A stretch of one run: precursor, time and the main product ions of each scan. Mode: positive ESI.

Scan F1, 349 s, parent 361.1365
mz,intensity
96.077,3
103.050,2
107.043,2
110.058,3
113.088,3
118.055,4
122.074,3
125.090,3
152.073,4
168.085,3
176.119,4
181.073,4
253.126,3
272.083,4
278.076,3
294.133,2
295.156,6
306.688,3
315.132,3
318.105,3
321.088,3
324.151,3
333.045,5
342.133,4
343.142,5
344.134,10
359.136,19
361.136,100

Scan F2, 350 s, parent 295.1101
mz,intensity
91.050,74
92.051,18
102.051,16
103.051,100
105.063,17
106.064,10
107.070,9
110.066,16
111.056,10
116.046,13
118.059,11
119.045,9
120.075,38
123.060,10
127.130,10
130.062,51
133.053,12
155.057,9
180.129,10
231.103,23
260.170,10
276.134,11
277.001,18
277.142,15
278.150,20
279.141,23
293.121,12
295.114,31

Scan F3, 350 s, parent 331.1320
mz,intensity
95.084,1
105.066,1
112.041,1
115.054,3
118.060,2
122.092,2
124.080,1
131.068,1
169.091,2
191.075,1
258.093,1
272.071,1
273.035,1
279.107,1
286.100,1
287.110,1
295.120,1
296.108,1
297.098,1
304.118,1
311.092,3
312.136,2
313.118,32
314.116,5
315.128,3
328.103,1
329.107,5
331.128,100

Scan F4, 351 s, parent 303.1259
mz,intensity
103.050,4
115.050,7
130.062,17
131.061,5
284.106,7
285.122,100
286.125,18
288.116,4
301.124,8

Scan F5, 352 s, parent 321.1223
mz,intensity
95.054,14
96.036,13
107.058,14
115.045,16
117.076,16
120.065,16
125.048,14
130.061,100
132.072,13
135.063,15
137.040,13
144.040,14
146.065,28
158.071,27
159.095,13
164.074,21
165.070,20
172.087,27
181.033,13
263.081,16
271.104,13
278.070,13
290.154,21
299.080,17
302.136,23
303.102,22
304.119,13
319.164,52

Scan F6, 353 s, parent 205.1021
mz,intensity
91.049,34
102.042,9
103.051,100
104.051,31
105.066,15
106.068,6
108.040,7
114.045,13
115.053,11
116.056,3
117.055,17
118.062,4
119.069,4
119.905,4
119.967,4
120.080,86
121.087,16
122.091,3
128.097,3
130.065,12
131.051,17
132.081,13
145.077,9
146.102,4
148.069,3
168.018,3
173.063,4
174.057,4

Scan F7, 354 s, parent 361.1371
mz,intensity
97.073,6
101.020,9
107.088,8
111.087,8
115.056,7
116.050,10
121.091,8
122.085,7
123.075,7
130.058,23
145.088,7
154.075,7
158.076,12
181.074,7
267.097,11
284.115,8
295.152,7
300.081,9
301.157,10
323.991,7
328.115,11
341.111,11
343.147,15
344.128,7
345.131,12
345.214,10
359.127,59
361.142,100

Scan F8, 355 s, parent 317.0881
mz,intensity
102.088,71
103.091,20
110.057,28
115.051,16
117.058,13
123.076,13
123.988,11
124.096,11
130.068,27
131.061,26
133.051,11
134.057,14
149.038,11
259.076,15
269.077,11
271.123,16
272.068,12
273.111,13
284.131,12
286.102,11
288.122,12
297.088,13
298.100,12
299.107,17
300.017,13
300.151,17
301.080,14
315.125,100

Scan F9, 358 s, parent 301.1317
mz,intensity
97.035,3
103.055,10
110.072,3
111.057,8
114.133,3
115.053,19
118.054,3
129.062,4
130.064,100
131.072,6
142.062,4
144.077,10
149.106,4
163.145,4
169.082,4
170.053,3
182.076,4
242.095,4
263.133,4
269.139,3
270.134,6
281.144,26
282.153,27
283.159,7
284.100,93
285.119,48
286.112,6
299.138,9

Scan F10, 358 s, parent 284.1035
mz,intensity
105.037,14
107.079,15
108.083,18
115.057,40
117.853,14
118.060,8
119.080,13
123.080,16
129.036,13
130.061,100
131.062,17
133.047,17
134.108,11
148.072,18
151.073,21
162.089,21
169.083,22
200.890,8
255.058,19
258.101,13
264.178,20
265.109,10
267.289,7
267.954,7
268.107,16
270.051,20
270.127,15
282.106,43

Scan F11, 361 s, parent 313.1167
mz,intensity
96.049,27
102.085,22
106.023,21
107.052,27
110.049,20
111.095,21
111.966,23
115.048,40
122.074,20
124.032,24
126.053,28
128.045,28
130.068,19
140.074,37
171.064,29
254.086,19
266.102,28
280.092,42
281.157,48
282.149,21
286.155,26
294.092,56
295.132,36
296.252,21
297.141,39
299.117,23
303.104,21
311.152,100

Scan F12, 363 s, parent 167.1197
mz,intensity
75.977,13
92.036,28
93.050,31
94.062,100
97.082,25
98.089,30
105.036,6
107.069,51
108.065,17
115.054,27
117.071,21
120.076,61
121.073,68
122.083,29
123.089,64
124.082,34
138.091,30
149.118,22
150.112,11

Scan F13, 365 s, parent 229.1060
mz,intensity
91.051,13
103.051,8
107.049,36
109.072,11
113.067,35
114.049,24
115.052,100
116.054,7
117.048,11
118.059,15
121.067,9
126.054,7
128.057,15
129.051,12
130.068,9
140.048,9
146.055,12
154.067,51
155.068,34
156.068,5
167.048,6
169.076,15
181.076,36
182.083,48
183.083,8
185.080,5
192.059,5
211.081,6

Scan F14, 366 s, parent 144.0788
mz,intensity
60.244,5
68.487,10
82.402,22
94.059,30
113.023,100
128.034,23

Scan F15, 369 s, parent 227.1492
mz,intensity
86.050,16
96.039,17
103.051,16
104.038,23
107.049,19
109.070,29
111.054,15
112.035,21
113.066,49
114.052,45
114.100,34
115.057,83
116.054,17
117.055,14
119.053,26
121.074,13
126.043,15
127.039,30
128.067,24
130.077,18
140.047,17
153.140,31
154.063,100
155.070,39
161.044,17
182.075,33
211.080,31
227.146,40

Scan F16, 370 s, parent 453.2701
mz,intensity
96.060,16
108.041,24
109.098,27
113.066,42
114.059,21
119.082,16
130.071,17
154.079,29
158.062,18
268.101,16
272.106,21
275.058,20
282.126,17
308.034,17
313.102,24
320.116,16
323.152,100
328.098,16
330.135,22
350.073,16
358.957,17
371.114,21
375.140,16
385.101,18
394.040,19
396.146,16
435.149,28
451.210,39

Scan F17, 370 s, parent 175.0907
mz,intensity
102.041,19
103.051,66
104.062,9
128.049,11
130.064,100
131.072,5
133.918,3
158.072,9

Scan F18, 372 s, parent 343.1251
mz,intensity
89.058,1
109.029,1
130.065,1
133.086,6
154.062,2
181.074,1
279.109,1
283.180,2
292.070,1
297.116,1
299.117,1
313.122,1
323.141,1
325.147,1
327.200,15
328.207,3
341.236,1
343.129,100

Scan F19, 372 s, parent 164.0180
mz,intensity
93.048,20
102.050,21
104.042,14
105.071,100
107.113,4
108.035,16
108.956,9
118.034,16
119.071,11
122.055,8
134.992,6

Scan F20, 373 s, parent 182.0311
mz,intensity
91.052,9
92.048,3
93.053,6
95.057,4
95.992,4
96.054,4
102.038,5
103.051,24
104.053,5
107.057,6
109.008,15
110.053,10
115.052,9
120.038,15
121.064,100
122.069,22
125.068,4
136.035,4
136.095,4
137.068,13
138.096,4
152.088,11
164.015,21

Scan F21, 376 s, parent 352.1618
mz,intensity
97.010,8
108.043,6
110.068,7
111.039,5
112.101,6
115.036,8
120.073,6
124.077,8
136.063,21
147.070,7
151.105,12
158.047,10
159.063,8
174.062,6
179.105,8
208.064,7
257.079,6
263.086,6
266.078,6
269.097,6
276.124,6
280.106,6
306.162,5
307.146,8
329.105,11
334.215,7
350.172,29
352.162,100

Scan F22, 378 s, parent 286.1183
mz,intensity
90.044,3
94.063,5
109.048,3
115.053,8
116.048,30
117.047,5
123.096,4
130.064,7
134.057,6
136.071,4
144.047,4
158.062,3
162.059,10
179.104,4
254.140,3
257.139,3
267.109,4
269.129,100
270.118,24
271.112,5
284.061,9

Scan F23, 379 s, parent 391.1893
mz,intensity
96.036,27
98.063,24
104.049,31
108.091,25
125.068,78
130.059,56
141.086,27
144.084,28
253.161,60
269.175,30
271.078,25
280.100,24
281.078,27
283.173,26
284.164,65
308.130,25
312.106,25
327.195,100
329.184,34
332.099,28
335.098,25
353.092,29
357.198,30
372.087,31
373.167,80
376.172,30
377.157,29
386.935,27

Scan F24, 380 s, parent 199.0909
mz,intensity
101.035,4
102.041,6
103.048,21
113.036,6
114.042,4
115.051,7
117.055,12
126.044,36
127.053,100
128.049,82
129.044,23
130.057,17
141.057,4
145.062,17
146.060,19
153.058,19
154.064,64
155.061,72
156.066,8
179.062,7
180.062,4
181.077,59
182.075,6
199.089,6

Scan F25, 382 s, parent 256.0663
mz,intensity
89.036,6
94.021,7
97.011,5
97.076,4
98.005,9
99.023,30
103.048,5
106.062,6
109.061,5
110.067,3
112.021,24
113.027,18
115.049,4
120.038,5
121.069,3
126.036,100
127.040,10
128.026,5
130.068,7
134.070,6
136.066,6
144.050,7
159.037,5

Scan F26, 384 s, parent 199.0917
mz,intensity
101.036,5
102.043,5
103.049,15
104.053,3
114.045,5
115.050,6
117.060,8
119.046,4
125.039,4
126.043,45
127.052,100
128.049,86
129.046,35
130.058,10
132.054,4
140.048,3
141.057,3
145.065,19
146.060,21
152.050,4
153.058,27
154.065,84
155.062,100
156.064,13
179.060,11
180.068,5
181.077,54
182.078,11

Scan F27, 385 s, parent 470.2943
mz,intensity
96.041,9
100.069,3
114.085,15
124.109,16
130.063,100
131.066,11
132.068,4
136.114,8
158.061,4
181.078,7
227.135,11
260.090,4
452.155,3
454.182,3
468.165,3

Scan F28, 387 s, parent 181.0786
mz,intensity
91.045,31
98.090,11
99.932,17
101.038,38
102.044,5
103.052,26
110.084,39
113.057,31
115.049,32
117.051,36
118.057,37
119.043,37
121.070,27
122.071,33
124.076,32
126.045,100
126.948,7
127.053,49
128.064,7
129.063,38
136.107,73
138.089,41
141.053,31
143.062,7
154.058,31
155.054,32
166.100,19

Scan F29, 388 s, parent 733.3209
mz,intensity
281.058,7
299.060,5
300.083,3
322.089,6
341.066,7
348.085,5
364.104,3
365.102,3
366.117,5
461.208,3
463.130,8
489.176,6
504.158,4
505.180,3
506.178,100
507.188,80
508.181,22
510.146,5
524.183,15
525.191,7
526.207,4
548.217,11
549.217,4

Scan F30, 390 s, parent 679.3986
mz,intensity
130.067,43
275.163,40
276.087,36
281.057,36
288.024,35
312.139,46
335.159,45
338.114,34
379.015,41
384.220,52
389.134,49
394.154,35
399.075,38
421.219,41
426.227,39
436.128,54
450.087,69
451.219,39
452.170,50
453.127,35
453.267,100
454.187,88
454.320,37
456.167,34
460.138,47
465.118,38
499.248,34
509.173,49

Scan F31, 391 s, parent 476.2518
mz,intensity
111.059,21
120.066,21
122.077,23
128.044,19
130.061,19
143.088,27
158.090,18
249.121,100
250.183,20
270.136,27
281.036,28
283.107,24
288.144,18
292.093,24
312.120,24
326.102,37
334.104,19
346.168,22
362.141,18
366.162,28
372.155,18
413.034,18
417.137,20
419.146,19
426.136,18
435.006,21
442.209,23
474.092,29

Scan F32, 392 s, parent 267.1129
mz,intensity
101.020,11
102.977,5
103.036,14
104.051,8
106.058,9
107.038,15
108.059,18
113.051,9
115.056,13
119.070,9
121.018,15
121.130,4
123.066,12
130.063,100
158.066,12
176.069,14
182.089,10
190.077,14
249.096,9
250.108,18
265.137,29

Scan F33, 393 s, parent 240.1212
mz,intensity
97.065,3
103.050,11
104.045,3
106.063,5
108.058,3
115.053,74
117.056,19
119.062,5
124.076,5
127.051,20
128.051,23
129.050,6
130.063,19
142.056,12
143.072,4
146.067,6
147.076,3
152.075,3
153.054,10
154.067,100
155.065,45
156.059,9
168.068,12
169.079,13
181.073,41
182.082,15
199.133,3
209.079,5

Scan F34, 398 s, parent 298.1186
mz,intensity
94.056,9
97.036,8
104.049,9
107.044,9
111.042,8
113.023,9
117.051,8
121.070,10
122.036,9
124.071,9
129.042,10
130.067,11
136.074,11
139.089,10
141.051,11
143.069,18
145.066,10
149.061,10
256.102,13
265.114,17
270.120,27
280.104,9
281.095,8
282.232,11
283.102,100
293.125,7
296.091,16
298.122,58

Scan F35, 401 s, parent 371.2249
mz,intensity
96.040,12
100.045,11
114.087,14
115.051,12
130.058,16
134.092,13
135.101,11
136.088,12
143.072,12
249.114,11
258.102,13
260.169,14
265.100,11
286.146,11
293.132,28
294.094,12
309.173,23
310.131,11
312.142,11
338.149,13
339.119,19
340.115,18
341.117,11
342.125,11
351.132,20
353.116,13
355.182,12
369.152,100

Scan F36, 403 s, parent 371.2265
mz,intensity
91.052,23
97.909,20
98.051,18
104.055,17
108.039,21
120.076,21
123.059,17
137.049,17
161.104,19
163.043,17
167.064,22
268.116,18
279.111,19
287.085,25
288.086,18
293.087,21
309.123,17
311.131,24
326.096,19
327.190,24
328.012,21
331.111,18
341.117,32
352.140,36
354.137,19
356.108,20
368.853,17
369.152,100

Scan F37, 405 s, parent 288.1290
mz,intensity
92.051,18
96.041,16
98.969,13
103.049,27
107.050,17
110.064,24
116.044,11
127.062,11
130.070,100
131.062,9
132.077,13
144.997,13
147.077,12
150.044,16
157.075,16
158.055,8
183.097,20
184.063,11
195.072,16
231.945,6
250.901,6
258.092,11
269.091,54
270.138,22
272.093,23
273.085,21
281.125,16
286.129,16

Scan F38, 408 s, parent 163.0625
mz,intensity
91.043,12
94.856,5
103.052,10
105.067,100
106.080,5
107.055,7
120.077,9
121.039,16
134.060,16
145.070,15

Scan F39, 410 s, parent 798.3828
mz,intensity
120.078,9
261.122,100
262.126,29
263.124,4
521.239,31
522.239,19

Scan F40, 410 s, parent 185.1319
mz,intensity
91.045,88
103.054,75
112.109,100
113.110,43
114.088,49
115.939,11
117.053,36

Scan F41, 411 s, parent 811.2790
mz,intensity
261.110,20
278.097,23
283.102,19
291.241,66
296.093,20
316.016,21
321.049,18
335.068,26
347.118,19
359.171,25
375.065,95
375.196,18
382.111,20
401.061,30
405.079,18
412.152,20
415.196,19
416.088,29
506.156,19
518.159,26
550.153,30
551.163,79
552.157,100
586.154,26
592.177,19
641.166,18
650.185,18
723.238,19

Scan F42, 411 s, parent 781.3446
mz,intensity
110.047,8
120.076,25
259.112,10
261.119,100
262.124,53
276.178,8
283.098,8
323.076,7
328.166,7
345.132,8
363.125,8
394.128,11
398.115,9
402.149,7
429.136,7
430.088,10
447.127,18
453.249,9
465.201,7
503.175,7
516.165,7
521.210,13
523.216,11
524.158,10
526.108,8
539.221,7
593.062,8
721.201,7

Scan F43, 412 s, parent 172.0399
mz,intensity
89.047,38
96.074,38
100.010,15
102.048,36
112.018,30
112.071,43
113.027,34
114.936,9
115.058,41
116.045,40
117.044,37
119.064,34
130.063,100
144.042,25

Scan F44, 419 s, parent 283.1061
mz,intensity
91.068,3
94.072,8
96.065,4
98.055,3
106.055,8
108.075,3
110.096,4
113.034,4
113.111,4
115.047,5
119.056,4
120.074,5
121.071,8
128.048,3
130.066,5
132.057,4
150.054,4
152.074,4
158.057,4
182.091,11
206.091,6
249.095,4
250.089,4
265.094,14
266.109,9
267.112,100
268.115,10
281.121,5

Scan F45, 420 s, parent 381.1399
mz,intensity
98.026,2
105.071,3
110.072,3
119.060,3
125.070,3
137.081,2
159.056,3
170.081,2
185.102,2
259.105,4
260.085,3
265.107,3
276.084,3
283.108,3
290.135,5
306.117,2
315.177,2
319.082,3
325.141,2
348.126,3
351.151,2
362.159,4
363.132,32
364.144,5
365.160,3
365.282,3
379.158,11
381.144,100

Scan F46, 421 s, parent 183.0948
mz,intensity
89.035,3
114.044,3
115.053,100
116.054,16
128.057,5
140.047,7
141.057,6
183.093,11

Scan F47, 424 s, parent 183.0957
mz,intensity
114.044,4
115.053,100
116.054,15
128.058,3
140.049,6
141.056,6
183.094,11

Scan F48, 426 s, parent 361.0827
mz,intensity
93.041,5
107.060,8
110.070,100
111.071,4
123.075,65
124.084,63
130.054,3
281.102,4
282.112,15
296.135,3
345.159,3
359.168,7

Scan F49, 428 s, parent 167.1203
mz,intensity
70.011,31
70.080,9
93.047,45
95.049,54
96.062,23
105.064,41
107.054,67
107.106,27
115.054,98
116.052,50
118.054,41
119.057,78
120.924,6
121.080,46
122.075,60
124.100,27
125.140,26
131.059,7
132.060,38
133.073,100
134.095,38
135.067,35
137.101,65

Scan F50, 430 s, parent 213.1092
mz,intensity
115.053,100
116.055,13
140.049,16
141.058,4
167.070,4
195.096,6

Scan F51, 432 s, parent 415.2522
mz,intensity
97.068,42
105.052,50
107.048,76
128.063,42
130.066,83
133.086,50
262.104,47
270.127,41
272.105,47
284.139,36
296.105,75
308.114,36
314.118,36
323.074,38
333.103,38
356.113,43
366.193,45
370.133,42
377.089,49
383.122,42
385.139,56
387.122,36
397.134,100
398.177,38
398.655,49
399.177,44
400.245,37
413.142,39

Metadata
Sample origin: Bacteria (unidentified marine isolate)
Instrument: micrOTOF-Q II
Study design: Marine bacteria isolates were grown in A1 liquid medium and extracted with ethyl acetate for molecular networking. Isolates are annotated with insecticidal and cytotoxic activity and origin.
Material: bacterial culture extract
Medium: A1 liquid medium
Extract: ethyl acetate
Insecticidal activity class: C
Method: C18 reverse phase, ESI positive, micrOTOF-Q II
Data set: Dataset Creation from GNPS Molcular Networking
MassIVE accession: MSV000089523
